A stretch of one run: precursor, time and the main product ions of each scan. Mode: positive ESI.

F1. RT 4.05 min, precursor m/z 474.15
149.0233: 100
193.0494: 45
385.0915: 44
341.0653: 41
359.0761: 25
429.1179: 18
386.0953: 16
175.0390: 15
342.0693: 14
150.0265: 11

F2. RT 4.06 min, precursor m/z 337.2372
69.0704: 100
135.0803: 79
95.0860: 62
107.0858: 52
201.1280: 50
109.1014: 49
83.0862: 41
149.0958: 38
337.2356: 37
159.1165: 37

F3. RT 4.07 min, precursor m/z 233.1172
171.0802: 100
203.1064: 91
201.0908: 89
175.0752: 74
143.0854: 65
188.0831: 56
189.0908: 53
174.0675: 41
186.0672: 36
141.0696: 30

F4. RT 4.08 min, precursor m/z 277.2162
109.1014: 100
107.0858: 99
121.1013: 65
95.0859: 63
81.0704: 59
93.0702: 58
201.1637: 42
99.0442: 40
79.0546: 38
119.0857: 36

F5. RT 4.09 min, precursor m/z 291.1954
57.0342: 100
135.0804: 74
109.0649: 49
91.0546: 44
67.0548: 44
81.0703: 41
131.0854: 41
145.1010: 39
117.0700: 37
105.0701: 37

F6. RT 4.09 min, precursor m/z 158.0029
106.9921: 100
125.0025: 92
97.0079: 28
128.9507: 21
78.9975: 20
55.9351: 19
115.9642: 13
135.9452: 11
117.9595: 8
146.9611: 6

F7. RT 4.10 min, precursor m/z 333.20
301.1771: 100
217.1197: 26
333.2021: 19
302.1793: 6
259.1659: 5
148.0860: 5
147.0782: 4
80.0237: 4
93.0704: 4
191.1029: 3

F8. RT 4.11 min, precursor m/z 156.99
125.0026: 100
106.9922: 93
115.9642: 91
97.0079: 31
74.9380: 27
78.9975: 17
133.9746: 15
92.9484: 9
126.9554: 5
53.9398: 4

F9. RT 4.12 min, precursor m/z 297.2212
145.1011: 100
107.0858: 64
265.1949: 55
209.1324: 53
223.1480: 52
159.1167: 51
171.1167: 41
195.1166: 23
183.1169: 23
95.0859: 20

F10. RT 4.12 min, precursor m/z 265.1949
209.1324: 100
223.1480: 92
265.1949: 88
145.1012: 67
195.1168: 40
171.1167: 32
183.1168: 30
159.1168: 28
107.0858: 25
237.1635: 20

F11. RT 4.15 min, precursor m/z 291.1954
119.0857: 100
147.0803: 92
81.0704: 85
97.1016: 50
145.1013: 50
79.0548: 50
93.0704: 49
107.0858: 48
91.0546: 46
67.0548: 42

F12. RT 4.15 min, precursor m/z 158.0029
106.9923: 100
125.0027: 91
97.0080: 27
128.9509: 22
78.9975: 20
55.9351: 18
115.9643: 17
135.9454: 11
117.9597: 10
74.9381: 7

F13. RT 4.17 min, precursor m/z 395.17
98.0967: 100
311.1169: 54
182.1535: 17
312.1201: 4
294.0898: 2

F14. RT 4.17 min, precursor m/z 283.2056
145.1011: 100
223.1479: 31
209.1324: 28
159.1167: 23
265.1947: 21
171.1167: 20
107.0858: 14
195.1167: 13
225.1636: 13
169.1010: 12

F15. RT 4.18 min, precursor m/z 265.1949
209.1323: 100
223.1479: 91
265.1948: 89
145.1011: 50
195.1167: 36
183.1166: 27
171.1166: 25
159.1167: 18
107.0858: 18
210.1382: 17

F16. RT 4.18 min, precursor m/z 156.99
125.0026: 100
106.9922: 92
115.9642: 84
97.0079: 30
74.9380: 25
78.9975: 17
133.9746: 15
92.9484: 8
126.9554: 4
142.0776: 3

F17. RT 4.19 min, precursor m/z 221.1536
93.0703: 100
107.0858: 86
221.1542: 84
95.0494: 65
81.0704: 63
119.0855: 58
174.9851: 56
161.1325: 51
145.1013: 48
95.0858: 43

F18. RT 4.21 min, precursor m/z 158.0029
106.9922: 100
125.0026: 91
97.0080: 29
128.9509: 21
78.9975: 19
55.9351: 18
115.9643: 17
135.9453: 10
117.9597: 9
74.9381: 6

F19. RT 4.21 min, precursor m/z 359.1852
137.0597: 100
189.0908: 48
175.0753: 43
163.0753: 31
133.0649: 22
138.0681: 20
151.0753: 19
188.0831: 15
131.0491: 14
157.0649: 11

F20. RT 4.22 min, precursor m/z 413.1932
159.0416: 100
139.0731: 13
160.0448: 12
81.0704: 3
145.1010: 2

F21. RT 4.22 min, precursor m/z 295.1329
163.0753: 100
133.0648: 60
135.0804: 31
131.0492: 29
151.0753: 14
145.0648: 12
137.0597: 11
121.0649: 10
103.0545: 10
147.0804: 7

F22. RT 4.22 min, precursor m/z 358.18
189.0910: 100
137.0598: 90
175.0754: 83
138.0676: 48
163.0753: 30
188.0832: 29
157.0648: 21
151.0754: 20
174.0677: 16
133.0648: 14

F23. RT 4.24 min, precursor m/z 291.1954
135.0805: 100
109.0653: 58
81.0704: 51
145.1013: 41
119.0859: 40
93.0704: 37
67.0548: 36
79.0547: 32
107.0857: 29
291.1938: 29

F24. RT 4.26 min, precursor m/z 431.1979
220.0866: 100
431.1967: 75
313.1444: 47
237.1134: 19
195.0911: 10
221.0898: 8
314.1482: 8

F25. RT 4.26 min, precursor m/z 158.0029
106.9922: 100
125.0026: 98
97.0079: 29
128.9508: 20
78.9975: 20
115.9642: 17
55.9351: 16
135.9453: 10
117.9596: 9
74.9380: 6

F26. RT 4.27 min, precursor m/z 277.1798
109.0651: 100
107.0858: 76
137.0594: 52
151.0753: 49
95.0858: 43
93.0704: 42
81.0703: 35
121.1013: 31
135.1167: 24
119.0856: 24

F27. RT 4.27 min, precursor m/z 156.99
125.0026: 100
115.9642: 94
106.9922: 92
97.0079: 31
74.9381: 30
78.9975: 20
133.9746: 15
92.9485: 8
126.9555: 4
72.9377: 3

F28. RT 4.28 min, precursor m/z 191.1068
191.1066: 100
135.0804: 39
173.0960: 23
163.1116: 22
145.1012: 11
176.0830: 11
105.9634: 6
121.0649: 5
135.1165: 5
111.0443: 4

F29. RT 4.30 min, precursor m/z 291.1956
135.0805: 100
81.0704: 67
119.0857: 60
147.0806: 48
109.0650: 47
107.0858: 43
93.0704: 42
117.0702: 40
145.1012: 40
79.0547: 38

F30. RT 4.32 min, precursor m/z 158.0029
106.9922: 100
125.0026: 92
97.0080: 29
78.9975: 20
128.9508: 19
115.9643: 18
55.9351: 15
117.9596: 10
135.9454: 10
74.9381: 7

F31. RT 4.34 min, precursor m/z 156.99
115.9642: 100
125.0026: 98
106.9922: 89
97.0079: 31
74.9380: 30
133.9746: 18
78.9975: 16
92.9485: 9
126.9554: 4
113.9639: 4

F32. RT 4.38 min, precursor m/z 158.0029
125.0026: 100
106.9922: 100
97.0079: 30
128.9508: 20
78.9975: 20
115.9643: 18
55.9351: 16
135.9453: 10
117.9596: 10
74.9381: 6

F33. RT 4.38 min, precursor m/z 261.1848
147.1167: 100
119.0857: 60
105.0701: 59
121.1014: 43
261.1845: 33
145.1010: 29
81.0703: 29
201.1638: 23
107.0857: 21
95.0859: 19

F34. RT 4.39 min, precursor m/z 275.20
275.2002: 100
133.1012: 86
173.1324: 84
147.1167: 80
119.0856: 75
105.0701: 74
159.1168: 63
95.0859: 55
145.1011: 53
135.0806: 50

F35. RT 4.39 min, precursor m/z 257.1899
121.1013: 100
257.1897: 61
199.1479: 46
173.1325: 28
157.1010: 24
119.0856: 20
135.0802: 18
159.1167: 18
145.1009: 17
239.1795: 16

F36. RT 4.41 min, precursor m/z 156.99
115.9643: 100
125.0026: 99
106.9922: 92
97.0079: 32
74.9381: 30
78.9975: 19
133.9746: 17
92.9485: 11
142.0777: 4
126.9556: 4

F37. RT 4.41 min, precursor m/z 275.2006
235.1692: 100
133.1012: 59
173.1324: 58
119.0857: 50
121.1012: 48
105.0702: 44
147.1166: 43
275.1999: 42
95.0860: 40
159.1170: 40

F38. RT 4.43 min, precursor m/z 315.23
300.0626: 100
301.0661: 11
299.0550: 3
272.0669: 2

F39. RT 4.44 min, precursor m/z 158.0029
106.9922: 100
125.0026: 97
97.0079: 30
115.9642: 22
78.9975: 20
128.9508: 19
55.9351: 15
117.9596: 11
135.9453: 9
74.9381: 8

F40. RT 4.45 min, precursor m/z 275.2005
275.2000: 100
133.1010: 98
119.0856: 88
147.1168: 85
105.0701: 77
145.1012: 58
95.0860: 57
107.0858: 51
81.0703: 46
159.1169: 46

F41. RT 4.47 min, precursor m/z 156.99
125.0026: 100
115.9642: 98
106.9922: 90
74.9380: 32
97.0079: 31
78.9975: 16
133.9746: 16
92.9484: 10
126.9557: 4
72.9377: 3

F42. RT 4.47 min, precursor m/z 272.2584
272.2581: 100
104.0709: 58
58.0658: 30
135.0806: 20
57.0706: 13
95.0858: 12
71.0860: 12
145.1009: 8
85.1015: 7
83.0495: 7

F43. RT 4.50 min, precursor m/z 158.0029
106.9922: 100
125.0026: 97
97.0079: 31
78.9975: 20
128.9507: 19
115.9642: 19
55.9351: 16
117.9596: 11
135.9453: 9
74.9381: 8

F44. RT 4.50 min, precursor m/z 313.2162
145.1011: 100
119.0857: 79
171.1166: 35
159.1168: 34
157.1011: 27
169.1009: 23
183.1166: 22
107.0858: 21
223.1478: 19
197.1323: 19

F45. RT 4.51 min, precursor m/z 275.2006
275.2003: 100
133.1011: 82
119.0856: 69
147.1166: 68
105.0699: 62
91.0547: 39
81.0703: 38
159.1168: 38
93.0704: 38
131.0856: 30

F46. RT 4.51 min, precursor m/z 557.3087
557.3080: 100
63.8893: 10
539.2958: 5
63.8930: 1
190.8066: 1
455.8733: 1
402.6657: 1
445.1419: 1
551.2156: 1
375.6520: 1

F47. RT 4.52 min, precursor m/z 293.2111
151.1119: 100
107.0858: 65
71.0863: 64
81.0704: 54
95.0861: 53
93.0702: 52
67.0548: 45
177.1277: 42
95.0493: 42
121.1013: 42

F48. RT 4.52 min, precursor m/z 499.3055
499.3054: 100
95.0859: 50
453.2993: 48
93.0701: 45
107.0857: 40
173.0961: 36
147.1167: 34
121.1012: 34
111.0806: 31
247.1322: 30

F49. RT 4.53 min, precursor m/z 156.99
115.9643: 100
125.0026: 95
106.9922: 87
74.9381: 31
97.0080: 31
133.9746: 17
78.9975: 16
92.9485: 9
126.9555: 4
110.0714: 3

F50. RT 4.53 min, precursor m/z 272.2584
272.2581: 100
104.0709: 58
58.0658: 35
57.0706: 18
71.0861: 10
85.1016: 5
100.0758: 5
135.0801: 1

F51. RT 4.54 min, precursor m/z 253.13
182.0811: 100
210.0759: 98
140.0341: 39
211.0792: 21
183.0845: 17
168.0290: 16
141.0376: 4
169.0325: 2

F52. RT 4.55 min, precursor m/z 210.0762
182.0812: 100
140.0342: 40
210.0760: 25
168.0291: 12
183.0845: 7
99.0444: 3
186.9279: 2

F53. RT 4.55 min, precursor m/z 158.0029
106.9923: 100
125.0027: 98
97.0080: 31
115.9643: 23
78.9976: 21
128.9509: 18
117.9597: 14
55.9351: 14
74.9381: 9
135.9454: 9

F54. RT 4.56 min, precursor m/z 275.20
133.1013: 100
275.2003: 97
105.0702: 80
147.1167: 75
119.0858: 70
81.0704: 54
107.0859: 41
93.0704: 40
95.0859: 35
145.1011: 34

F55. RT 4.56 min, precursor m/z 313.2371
95.0858: 100
113.0962: 27
218.8684: 24
93.0704: 23
69.0704: 15
67.0548: 14
109.1017: 14
81.0704: 14
83.0860: 11
145.1008: 9

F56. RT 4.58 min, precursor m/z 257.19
121.1013: 100
257.1903: 50
199.1478: 50
145.1011: 24
157.1011: 20
135.0804: 19
234.9506: 19
143.0854: 18
107.0856: 18
159.1167: 18

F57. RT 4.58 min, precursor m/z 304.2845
122.0813: 100
74.0605: 63
57.0705: 47
56.0502: 46
58.0658: 41
71.0861: 39
304.2844: 24
85.1016: 22
118.0863: 16
86.0604: 12

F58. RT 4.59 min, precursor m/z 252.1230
210.0758: 100
182.0810: 89
140.0341: 33
168.0290: 13
211.0792: 7
183.0845: 5
81.0703: 3

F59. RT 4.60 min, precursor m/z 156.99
115.9642: 100
125.0025: 90
106.9922: 86
74.9380: 31
97.0079: 28
133.9745: 17
78.9975: 16
92.9484: 11
126.9555: 4
53.9398: 3

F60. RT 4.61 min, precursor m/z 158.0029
125.0025: 100
106.9921: 94
97.0079: 31
115.9642: 21
78.9975: 18
128.9507: 17
55.9351: 14
117.9596: 11
135.9452: 8
74.9380: 8

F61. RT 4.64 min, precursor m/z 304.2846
122.0813: 100
74.0607: 61
57.0706: 51
56.0500: 38
58.0657: 36
71.0860: 33
304.2838: 28
220.9059: 12
208.8821: 11
85.1015: 11

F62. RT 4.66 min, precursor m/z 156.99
115.9643: 100
125.0026: 84
106.9922: 78
74.9381: 31
97.0080: 25
133.9747: 17
78.9976: 15
92.9485: 10
126.9555: 3
110.0716: 2

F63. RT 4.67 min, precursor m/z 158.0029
106.9922: 100
125.0026: 99
97.0079: 31
115.9642: 26
78.9975: 20
128.9508: 16
117.9596: 15
55.9351: 13
74.9381: 9
135.9453: 9

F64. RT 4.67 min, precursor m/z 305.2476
151.1118: 100
137.0959: 60
149.1326: 26
123.1171: 25
305.2465: 24
95.0859: 20
93.0702: 19
109.1013: 18
107.0858: 17
121.1014: 15

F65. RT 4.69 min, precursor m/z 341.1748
137.0597: 100
151.0753: 89
177.0908: 80
133.0648: 57
326.1507: 23
163.0751: 19
165.0909: 18
147.0804: 15
121.0648: 14
136.0517: 12

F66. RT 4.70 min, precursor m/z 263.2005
149.1324: 100
121.1013: 57
107.0858: 48
81.0703: 47
135.1167: 39
93.0702: 35
95.0859: 30
109.1013: 21
147.1170: 16
163.1481: 15

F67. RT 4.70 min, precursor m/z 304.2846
256.2632: 100
304.2843: 75
74.0606: 22
122.0812: 19
56.0502: 14
88.0761: 12
58.0658: 11
118.0865: 9
257.2664: 9
57.0706: 8

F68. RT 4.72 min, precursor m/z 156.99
115.9643: 100
125.0026: 84
106.9922: 75
74.9381: 30
97.0079: 27
133.9747: 16
78.9975: 15
92.9485: 9
72.9377: 3
126.9554: 3

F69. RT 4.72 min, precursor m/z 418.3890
88.0761: 100
58.0658: 28
418.3875: 17
400.3784: 16
102.0918: 10
382.3654: 8
95.0856: 6
364.3562: 5
72.0812: 4
83.0859: 2

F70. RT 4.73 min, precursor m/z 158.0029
125.0026: 100
106.9922: 98
97.0079: 30
115.9642: 23
78.9975: 18
128.9508: 16
55.9351: 13
117.9596: 12
74.9381: 9
135.9453: 8

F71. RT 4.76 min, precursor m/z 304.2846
60.0451: 100
256.2632: 96
304.2838: 81
74.0605: 21
122.0810: 21
57.0705: 10
95.0859: 10
268.2633: 9
81.0705: 9
118.0862: 8

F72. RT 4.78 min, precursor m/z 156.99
115.9642: 100
125.0026: 77
106.9922: 70
74.9381: 30
97.0079: 26
133.9746: 17
78.9975: 12
92.9484: 11
110.0716: 3
126.9554: 3

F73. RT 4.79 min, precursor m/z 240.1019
120.0445: 100
132.0443: 73
121.0649: 11
84.9601: 8
150.0549: 6
162.9736: 5
180.9843: 4
198.0911: 4
121.0481: 4
133.0478: 4

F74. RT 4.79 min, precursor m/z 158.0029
125.0026: 100
106.9922: 89
97.0079: 31
115.9642: 25
78.9975: 16
128.9508: 14
117.9596: 13
55.9351: 11
74.9381: 10
135.9453: 7

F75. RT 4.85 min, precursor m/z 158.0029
125.0027: 100
106.9923: 99
97.0080: 32
115.9643: 27
78.9976: 19
117.9597: 15
128.9509: 14
55.9351: 13
74.9381: 10
135.9454: 7

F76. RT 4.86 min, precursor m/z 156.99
115.9643: 100
125.0026: 80
106.9922: 70
74.9381: 31
97.0079: 25
133.9747: 18
78.9975: 13
92.9485: 10
110.0716: 2
113.9638: 2

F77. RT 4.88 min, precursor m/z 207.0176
115.9642: 100
184.9691: 44
133.9746: 18
174.9843: 10
147.1163: 3
95.0859: 3
105.0697: 3
116.9722: 3
189.1639: 2
145.1012: 2

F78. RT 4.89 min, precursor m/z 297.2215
145.1011: 100
223.1480: 55
209.1323: 55
107.0858: 52
265.1948: 51
159.1167: 46
171.1167: 41
195.1167: 23
183.1167: 21
95.0859: 19

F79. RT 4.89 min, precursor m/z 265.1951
265.1948: 100
209.1323: 95
223.1479: 91
145.1011: 61
195.1167: 43
171.1167: 34
183.1167: 27
159.1167: 24
107.0858: 24
210.1384: 21

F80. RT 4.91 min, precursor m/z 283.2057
223.1482: 100
145.1013: 76
171.1169: 38
209.1324: 29
265.1949: 26
159.1169: 23
133.1014: 22
107.0859: 20
119.0858: 16
237.1638: 14

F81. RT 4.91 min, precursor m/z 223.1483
223.1484: 100
208.1249: 67
195.1171: 36
193.1015: 13
221.1328: 12
181.1014: 12
194.1092: 11
209.1287: 8
196.1205: 4
207.1166: 3

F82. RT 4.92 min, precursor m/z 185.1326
185.1328: 100
157.1014: 41
170.1093: 29
143.0859: 12
156.0936: 9
142.0779: 5
145.1015: 5
158.1046: 3
169.0988: 3
144.0936: 3

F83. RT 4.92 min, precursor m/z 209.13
209.1327: 100
194.1092: 41
179.0857: 15
167.0858: 13
193.1015: 8
181.1013: 7
195.1151: 6
169.1043: 4
117.9600: 4
145.1013: 4

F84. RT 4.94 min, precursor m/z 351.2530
259.2057: 100
133.1013: 92
147.1168: 92
93.0703: 83
119.0857: 74
135.1168: 72
107.0859: 70
121.1013: 68
105.0702: 64
161.1325: 64

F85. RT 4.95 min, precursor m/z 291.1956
291.1947: 100
71.0862: 52
99.0806: 33
81.0704: 33
95.0860: 30
135.0809: 29
105.0701: 28
57.0343: 28
93.0702: 27
107.0859: 24

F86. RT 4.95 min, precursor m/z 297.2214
145.1011: 100
107.0857: 56
223.1479: 56
209.1322: 46
265.1945: 45
171.1165: 37
159.1167: 35
95.0859: 23
195.1167: 20
81.0704: 18

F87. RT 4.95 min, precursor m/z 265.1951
265.1948: 100
209.1324: 98
223.1479: 87
145.1011: 67
195.1168: 42
171.1167: 33
183.1167: 28
107.0859: 28
159.1169: 26
237.1631: 18

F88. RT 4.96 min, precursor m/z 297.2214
145.1012: 100
107.0859: 65
209.1325: 47
265.1950: 46
223.1477: 45
171.1167: 41
159.1168: 40
95.0859: 32
109.1015: 29
81.0704: 28

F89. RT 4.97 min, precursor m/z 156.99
115.9642: 100
125.0025: 71
106.9922: 65
74.9380: 31
97.0079: 22
133.9746: 17
78.9975: 13
92.9484: 9
110.0716: 2
142.0777: 2

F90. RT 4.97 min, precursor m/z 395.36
197.2010: 100
98.0967: 97
311.1169: 47
377.3523: 40
395.3623: 31
182.1535: 14
198.1850: 7
180.1744: 6
198.2044: 6
378.3577: 5

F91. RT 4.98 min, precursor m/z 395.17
98.0968: 100
197.2011: 83
311.1168: 54
377.3523: 37
182.1539: 17
198.1852: 5
312.1200: 5
180.1750: 4
95.0858: 4
57.0705: 3

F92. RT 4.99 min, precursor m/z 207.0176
115.9643: 100
184.9691: 35
133.9746: 18
174.9849: 6
95.0858: 5
109.1013: 4
147.1168: 4
81.0703: 3
93.0703: 2
116.9720: 2

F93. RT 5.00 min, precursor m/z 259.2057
201.1638: 100
259.2053: 96
119.0858: 75
159.1167: 63
145.1010: 61
133.1012: 59
105.0702: 52
147.1165: 42
241.1947: 40
109.1012: 39

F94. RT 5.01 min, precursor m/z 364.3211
91.0546: 100
256.2632: 56
272.2581: 34
364.3205: 26
242.2475: 14
88.0761: 8
118.0864: 6
102.0917: 5
257.2666: 4
254.2474: 3

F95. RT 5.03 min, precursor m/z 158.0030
125.0027: 100
106.9923: 92
97.0080: 31
115.9644: 27
78.9976: 18
117.9597: 15
128.9509: 12
74.9381: 10
55.9351: 10
135.9455: 6

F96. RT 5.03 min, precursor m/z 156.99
115.9644: 100
125.0027: 60
106.9923: 54
74.9381: 31
97.0081: 18
133.9747: 16
78.9976: 12
92.9485: 10
142.0779: 2

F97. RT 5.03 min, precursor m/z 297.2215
145.1012: 100
107.0859: 62
265.1950: 60
209.1325: 57
223.1481: 52
159.1168: 48
171.1169: 43
195.1170: 24
183.1169: 23
95.0860: 21

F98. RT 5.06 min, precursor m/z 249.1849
203.1794: 100
147.1169: 43
95.0860: 39
109.1014: 38
231.1740: 34
81.0704: 32
107.0860: 29
249.1856: 28
121.1014: 27
133.1011: 27

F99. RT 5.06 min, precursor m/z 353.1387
353.1384: 100
243.1015: 49
215.1067: 41
299.0916: 27
311.1276: 22
95.0858: 13
103.0755: 13
123.0442: 13
81.0703: 12
67.0549: 11

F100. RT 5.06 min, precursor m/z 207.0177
115.9643: 100
184.9693: 30
133.9749: 20
174.9850: 5
147.1171: 4
133.1015: 2
119.0860: 2
109.1017: 2
184.0008: 2

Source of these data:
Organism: Euphorbiaceae
MS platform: Q-Exactive Plus
Preparation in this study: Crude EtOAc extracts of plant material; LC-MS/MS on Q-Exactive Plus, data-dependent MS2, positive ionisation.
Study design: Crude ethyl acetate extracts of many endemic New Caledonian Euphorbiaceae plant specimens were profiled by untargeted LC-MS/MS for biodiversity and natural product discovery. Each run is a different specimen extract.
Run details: extract: ethyl acetate; material: plant crude extract; setting: New Caledonia; method: Q-Exactive Plus, ddMS2, positive mode
Title: New Caledonian Euphorbiaceae part2
